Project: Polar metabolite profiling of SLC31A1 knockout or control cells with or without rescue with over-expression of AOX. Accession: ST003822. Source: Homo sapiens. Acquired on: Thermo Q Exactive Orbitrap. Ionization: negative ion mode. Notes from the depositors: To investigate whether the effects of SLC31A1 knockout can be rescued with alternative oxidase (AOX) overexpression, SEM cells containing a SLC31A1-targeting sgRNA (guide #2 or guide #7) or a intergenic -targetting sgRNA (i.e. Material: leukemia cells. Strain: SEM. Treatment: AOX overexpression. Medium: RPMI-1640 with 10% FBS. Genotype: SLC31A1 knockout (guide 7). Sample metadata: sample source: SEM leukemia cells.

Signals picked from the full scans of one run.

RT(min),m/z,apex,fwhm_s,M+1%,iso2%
17.39,128.035,7.9e5,20,-,-
17.42,180.958,9.5e4,154,-,-
17.44,246.930,8.7e4,42,-,-
17.47,244.906,1.0e5,33,-,-
17.50,127.004,3.5e5,9,-,-
17.50,310.878,9.9e4,15,-,-
17.52,350.871,7.4e4,11,-,-
17.52,94.993,2.7e5,123,-,-
17.57,128.035,7.6e5,6,-,-
17.57,185.112,8.8e4,342,-,-
17.60,88.004,3.0e5,35,-,-
17.62,80.965,6.7e5,136,-,-
17.62,127.004,3.5e5,11,-,-
17.62,121.030,3.5e5,195,-,-
17.62,200.958,9.9e4,12,-,-
17.62,150.962,8.5e4,6,-,-
17.65,792.247,9.0e4,8,-,-
17.67,89.024,6.9e5,38,-,-
17.67,873.719,1.3e5,4,-,-
17.67,182.989,9.8e4,9,-,-
17.67,87.045,9.8e4,354,-,-
17.67,860.387,7.8e4,7,-,-
17.67,767.752,7.7e4,6,-,-
17.70,91.022,5.6e5,131,-,-
17.70,99.009,4.6e5,122,-,-
17.70,101.989,1.1e5,6,-,-
17.70,416.842,1.0e5,4,-,-
17.70,174.041,7.7e4,115,-,-
17.72,162.903,1.5e5,7,-,-
17.72,874.050,9.2e4,7,-,-
17.72,838.731,8.7e4,7,-,-
17.72,478.858,8.6e4,13,-,-
17.75,127.004,3.2e5,9,-,-
17.75,109.041,1.8e5,511,-,-
17.75,944.028,1.7e5,10,-,-
17.75,120.972,1.2e5,49,-,-
17.75,229.027,1.1e5,6,-,-
17.75,334.734,8.9e4,6,-,-
17.75,352.945,8.3e4,7,-,-
17.77,375.870,8.3e4,9,-,-
